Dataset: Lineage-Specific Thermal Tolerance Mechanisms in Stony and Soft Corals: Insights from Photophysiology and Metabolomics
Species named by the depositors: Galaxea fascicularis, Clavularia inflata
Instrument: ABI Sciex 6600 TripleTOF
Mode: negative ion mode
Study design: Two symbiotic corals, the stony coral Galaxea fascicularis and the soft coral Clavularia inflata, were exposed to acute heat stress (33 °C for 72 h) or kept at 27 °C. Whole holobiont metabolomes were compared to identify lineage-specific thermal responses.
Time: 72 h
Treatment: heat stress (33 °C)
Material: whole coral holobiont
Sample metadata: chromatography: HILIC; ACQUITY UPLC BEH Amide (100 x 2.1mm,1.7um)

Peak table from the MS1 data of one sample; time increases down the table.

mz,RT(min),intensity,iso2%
117.029,1.32,7.7e5,-
132.020,1.32,6.2e5,-
159.068,1.32,6.2e5,-
100.999,1.33,4.8e6,-
751.467,1.33,1.4e6,-
245.013,1.33,9.7e5,-
227.202,1.33,8.5e5,-
995.540,1.33,7.8e5,-
121.030,1.33,7.3e5,-
158.036,1.33,7.2e5,-
598.392,1.33,5.8e5,-
784.622,1.33,5.8e5,-
337.239,1.34,5.6e6,-
221.118,1.34,2.1e6,-
920.650,1.34,1.7e6,-
749.452,1.34,1.2e6,-
913.596,1.34,7.9e5,-
175.026,1.34,6.9e5,-
94.013,1.34,6.5e5,-
881.621,1.34,5.9e5,-
609.397,1.35,8.5e6,-
582.379,1.35,6.6e6,35
436.274,1.35,2.1e6,-
589.408,1.35,1.5e6,-
672.444,1.35,1.0e6,-
413.291,1.35,1.0e6,-
153.031,1.35,9.7e5,-
570.402,1.35,9.1e5,-
881.509,1.35,9.0e5,-
207.103,1.35,8.0e5,-
177.990,1.35,7.4e5,-
138.031,1.35,7.1e5,-
624.416,1.35,5.9e5,-
124.999,1.37,1.4e6,-
189.005,1.37,1.1e6,-
147.030,1.37,8.1e5,-
551.254,1.37,7.4e5,-
662.342,1.37,6.9e5,-
144.020,1.37,6.4e5,-
198.006,1.38,2.0e6,-
136.015,1.38,1.5e6,-
141.092,1.38,1.2e6,-
559.405,1.38,7.3e5,-
998.555,1.38,6.9e5,-
73.029,1.38,6.2e5,-
525.238,1.39,5.7e6,-
953.522,1.39,1.8e6,-
122.025,1.39,5.4e5,-
957.552,1.39,5.2e5,-
271.207,1.40,3.8e6,-
533.389,1.40,1.7e6,-
595.382,1.40,9.7e5,-
880.619,1.40,9.5e5,-
574.287,1.40,8.0e5,-
171.031,1.40,7.7e5,-
229.181,1.41,8.5e6,-
857.604,1.41,2.2e6,-
645.434,1.41,2.2e6,-
151.113,1.41,7.0e5,-
831.587,1.41,6.2e5,-
353.234,1.41,5.5e5,-
216.016,1.41,5.1e5,-
863.491,1.42,2.3e6,-
86.001,1.42,1.1e6,-
789.530,1.42,8.9e5,-
163.026,1.42,7.2e5,-
84.020,1.42,6.7e5,-
587.393,1.42,6.4e5,-
899.632,1.42,5.6e5,-
532.386,1.43,5.1e6,-
289.181,1.43,5.0e6,-
951.572,1.43,2.7e6,-
177.092,1.43,1.8e6,-
839.619,1.43,9.4e5,-
779.582,1.43,8.2e5,-
530.370,1.43,7.9e5,-
107.044,1.43,7.6e5,-
112.986,1.43,7.2e5,-
225.113,1.43,6.0e5,-
538.270,1.43,5.1e5,-
786.530,1.44,4.1e6,39
287.165,1.44,2.9e6,-
243.197,1.44,1.4e6,-
735.534,1.44,1.0e6,-
841.510,1.44,9.8e5,-
930.531,1.44,8.1e5,-
110.940,1.44,8.0e5,-
266.053,1.44,5.5e5,-
283.192,1.45,4.1e6,-
169.087,1.45,3.7e6,-
813.548,1.45,3.6e6,16
115.076,1.45,3.2e6,-
378.265,1.45,1.6e6,-
285.207,1.45,1.5e6,-
125.097,1.45,1.1e6,-
124.004,1.45,1.0e6,-
83.396,1.45,9.7e5,-
140.035,1.45,7.0e5,-
185.083,1.45,6.1e5,-
281.176,1.46,4.7e6,-
849.584,1.46,2.2e6,-
261.186,1.46,1.5e6,-
269.191,1.46,1.2e6,-
748.532,1.46,1.2e6,-
570.489,1.46,1.1e6,-
840.497,1.46,9.9e5,-
158.000,1.46,6.3e5,-
251.202,1.46,6.2e5,-
411.312,1.48,2.1e6,-
518.370,1.48,2.1e6,-
794.609,1.48,1.2e6,-
835.565,1.48,1.1e6,-
531.391,1.48,6.5e5,-
150.992,1.48,6.4e5,-
375.290,1.49,3.9e6,-
799.532,1.49,2.0e6,-
778.577,1.49,8.0e5,-
772.512,1.50,1.7e6,50
447.134,1.50,1.2e6,-
893.639,1.50,1.1e6,-
838.526,1.50,1.1e6,-
209.058,1.50,6.2e5,-
180.034,1.50,5.7e5,-
211.134,1.51,1.8e6,-
110.025,1.51,1.3e6,-
830.581,1.51,1.1e6,-
709.516,1.51,9.7e5,-
845.605,1.51,6.9e5,-
152.010,1.51,5.8e5,-
195.067,1.51,5.4e5,-
503.359,1.52,2.1e6,-
722.522,1.52,1.7e6,-
708.507,1.52,1.3e6,-
1018.537,1.52,7.2e5,-
149.977,1.52,6.8e5,-
519.373,1.52,5.9e5,-
206.004,1.52,5.9e5,-
72.009,1.52,5.7e5,-
171.103,1.53,8.8e6,-
349.202,1.53,6.8e6,-
878.602,1.53,9.2e5,-
283.155,1.53,8.8e5,-
152.035,1.53,7.4e5,-
257.078,1.53,6.4e5,-
150.031,1.53,5.1e5,-
98.025,1.54,5.7e6,-
906.635,1.54,2.0e6,-
341.085,1.54,1.8e6,-
289.166,1.54,7.3e5,-
187.113,1.54,7.0e5,-
139.015,1.54,6.9e5,-
563.381,1.54,6.1e5,-
357.101,1.54,5.5e5,-
183.103,1.55,1.7e6,-
360.226,1.55,8.3e5,-
537.308,1.55,5.1e5,-
86.001,1.56,9.8e5,-
993.524,1.56,6.7e5,-
784.623,1.56,6.4e5,-
221.032,1.56,5.7e5,-
488.315,1.57,1.1e6,-
127.004,1.57,1.1e6,-
767.581,1.58,1.1e6,-
379.285,1.58,7.7e5,-
359.223,1.60,3.3e6,-
491.323,1.60,1.8e6,-
97.004,1.60,9.8e5,-
546.256,1.60,9.0e5,-
812.584,1.60,5.4e5,-
176.035,1.60,5.4e5,-
935.578,1.61,4.9e6,25
837.613,1.61,4.9e6,-
840.615,1.61,2.2e6,-
534.329,1.61,1.7e6,-
608.308,1.61,1.4e6,-
228.074,1.61,1.0e6,-
991.515,1.61,8.7e5,-
673.465,1.61,7.5e5,-
474.300,1.61,6.7e5,-
894.641,1.61,6.7e5,-
159.068,1.61,6.5e5,-
989.503,1.61,6.1e5,-
324.921,1.61,5.9e5,-
865.616,1.61,5.9e5,-
460.284,1.62,6.9e6,-
766.577,1.62,2.2e6,-
551.344,1.62,1.1e6,-
610.324,1.62,9.2e5,-
992.520,1.62,9.1e5,-
527.300,1.62,5.8e5,-
208.063,1.62,5.7e5,-
823.599,1.63,1.6e6,-
586.433,1.63,1.3e6,-
829.571,1.63,1.0e6,-
215.165,1.63,9.2e5,-
445.260,1.63,6.6e5,-
769.603,1.63,5.7e5,-
513.305,1.63,5.0e5,-
903.552,1.64,2.2e6,-
555.303,1.64,9.8e5,-
262.047,1.64,7.7e5,-
897.621,1.64,6.6e5,-
446.267,1.64,6.2e5,-
461.287,1.65,2.0e6,-
671.449,1.65,1.3e6,-
253.108,1.65,1.1e6,-
657.434,1.65,6.6e5,-
779.582,1.65,6.1e5,-
180.005,1.65,6.0e5,-
635.413,1.66,4.1e6,-
643.418,1.66,2.0e6,-
129.989,1.66,7.7e5,-
243.018,1.66,6.7e5,-
137.011,1.66,5.2e5,-
152.986,1.67,9.3e5,-
183.067,1.67,6.5e5,-
174.043,1.67,6.1e5,-
153.031,1.67,5.8e5,-
117.029,1.67,5.7e5,-
158.000,1.67,5.5e5,-
462.300,1.68,1.7e6,-
676.430,1.68,1.3e6,-
135.031,1.70,7.9e6,-
621.398,1.70,1.9e6,-
810.585,1.70,1.4e6,-
170.011,1.70,1.1e6,-
86.001,1.70,1.1e6,-
331.106,1.70,6.5e5,-
523.258,1.70,5.8e5,-
180.067,1.70,5.5e5,-
173.083,1.70,5.4e5,-
347.259,1.71,6.4e6,-
383.280,1.71,2.0e6,-
594.378,1.71,1.4e6,-
451.284,1.71,1.4e6,-
570.402,1.71,1.2e6,-
387.252,1.71,8.3e5,-
206.021,1.71,7.3e5,-
138.031,1.71,6.3e5,-
114.936,1.71,5.4e5,-
608.388,1.72,4.1e6,-
662.413,1.72,1.5e6,-
861.584,1.72,1.1e6,-
843.593,1.72,9.6e5,-
547.235,1.72,7.0e5,-
148.999,1.72,6.4e5,-
568.280,1.73,4.5e6,-
587.392,1.73,1.4e6,-
165.020,1.73,6.3e5,-
765.529,1.73,6.1e5,-
630.399,1.73,6.1e5,-
624.313,1.73,5.8e5,-
322.923,1.73,5.6e5,-
126.020,1.73,5.2e5,-
898.622,1.74,1.9e6,-
885.608,1.74,7.8e5,-
98.976,1.74,6.6e5,-
160.015,1.74,6.1e5,-
156.031,1.74,6.0e5,-
668.370,1.74,5.3e5,-
580.363,1.75,9.4e6,26
75.009,1.75,8.1e6,-
902.604,1.75,1.6e6,-
542.370,1.75,1.0e6,-
139.015,1.75,5.1e5,-
809.583,1.76,2.7e6,-
242.087,1.76,1.4e6,-
277.060,1.76,8.4e5,-
345.094,1.76,7.6e5,-
868.607,1.76,6.4e5,-
650.456,1.76,6.0e5,-
132.032,1.76,6.0e5,-
626.312,1.76,5.8e5,-
327.218,1.77,2.3e6,-
593.366,1.77,9.5e5,-
233.118,1.77,8.6e5,-
566.347,1.77,7.0e5,-
1059.552,1.77,5.8e5,-
707.503,1.77,5.1e5,-
530.370,1.78,5.8e6,-
858.610,1.78,4.2e6,-
327.233,1.78,3.3e6,-
636.442,1.78,1.6e6,-
739.516,1.78,1.5e6,-
563.323,1.78,1.3e6,-
870.590,1.78,1.2e6,-
606.329,1.78,9.6e5,-
634.381,1.78,6.5e5,-
122.025,1.78,6.2e5,-
124.015,1.78,5.7e5,-
266.034,1.79,2.0e6,-
101.061,1.79,1.3e6,-
199.134,1.79,8.8e5,-
118.918,1.79,8.1e5,-
333.171,1.79,7.9e5,-
884.606,1.79,7.8e5,-
159.043,1.79,7.0e5,-
261.150,1.79,6.5e5,-
144.020,1.79,6.2e5,-
136.035,1.79,5.4e5,-
713.541,1.79,5.4e5,-
108.020,1.81,5.1e6,-
784.574,1.81,2.4e6,26
303.160,1.81,2.3e6,-
533.409,1.81,1.7e6,-
86.001,1.81,1.1e6,-
844.600,1.81,8.6e5,-
227.093,1.81,6.5e5,-
222.044,1.81,5.6e5,-
576.412,1.82,1.1e6,-
593.428,1.82,1.0e6,-
597.329,1.82,8.4e5,-
862.589,1.82,7.2e5,-
138.020,1.82,6.8e5,-
88.015,1.82,5.7e5,-
437.304,1.83,8.3e6,-
325.202,1.83,3.3e6,-
841.594,1.83,2.9e6,-
859.614,1.83,2.3e6,-
580.314,1.83,1.3e6,-
516.355,1.83,7.9e5,-
351.254,1.83,7.9e5,-
183.042,1.83,7.3e5,-
301.217,1.84,7.1e6,-
537.307,1.84,1.7e6,-
838.525,1.84,1.2e6,-
147.031,1.84,9.9e5,-
226.073,1.84,5.5e5,-
160.052,1.84,5.4e5,-
106.041,1.85,9.5e6,-
236.990,1.85,4.9e6,-
548.381,1.85,2.0e6,-
149.097,1.85,1.9e6,-
193.087,1.85,1.8e6,-
423.289,1.85,1.5e6,-
304.131,1.85,1.0e6,-
856.636,1.85,9.0e5,-
519.392,1.85,7.8e5,-
279.233,1.86,5.7e6,-
323.187,1.86,4.2e6,-
575.344,1.86,1.2e6,-
287.202,1.86,8.8e5,-
95.014,1.86,8.4e5,-
348.190,1.86,7.0e5,-
98.036,1.86,6.5e5,-
572.272,1.87,4.8e6,-
505.375,1.87,4.0e6,-
574.289,1.87,2.0e6,-
527.300,1.87,1.8e6,-
515.323,1.87,1.6e6,-
548.274,1.87,1.5e6,-
558.329,1.87,1.3e6,-
95.050,1.87,1.3e6,-
329.176,1.87,1.2e6,-
573.328,1.87,1.1e6,-
375.218,1.87,1.0e6,-
595.334,1.87,9.9e5,-
703.372,1.87,9.5e5,-
799.562,1.87,8.1e5,-
541.352,1.87,5.3e5,-
613.287,1.88,8.0e6,-
491.323,1.88,6.7e6,-
229.196,1.88,4.8e6,-
534.329,1.88,4.7e6,-
169.087,1.88,4.2e6,-
551.344,1.88,3.4e6,-
165.989,1.88,2.3e6,-
541.269,1.88,2.1e6,-
565.396,1.88,1.8e6,-
549.264,1.88,1.6e6,-
212.956,1.88,9.4e5,-
536.308,1.88,9.3e5,-
879.502,1.88,6.8e5,-
112.040,1.88,6.5e5,-
913.546,1.88,6.0e5,-
294.910,1.89,6.8e6,-
810.647,1.89,4.4e6,22
1021.572,1.89,2.8e6,-
1019.559,1.89,2.2e6,-
513.308,1.89,2.1e6,-
555.279,1.89,1.8e6,-
345.171,1.89,1.5e6,-
363.181,1.89,1.3e6,-
556.279,1.89,1.3e6,-
832.606,1.89,1.3e6,-
235.082,1.89,1.2e6,-
863.495,1.89,8.8e5,-
407.208,1.89,8.7e5,-
783.542,1.89,8.3e5,-
831.592,1.89,7.1e5,-
221.118,1.89,5.7e5,-
340.899,1.90,8.8e6,-
571.313,1.90,7.5e6,-
277.217,1.90,6.6e6,-
337.899,1.90,5.0e6,-
547.271,1.90,4.3e6,-
615.302,1.90,3.5e6,-
365.197,1.90,3.3e6,-
954.531,1.90,1.4e6,-
409.273,1.90,1.4e6,-
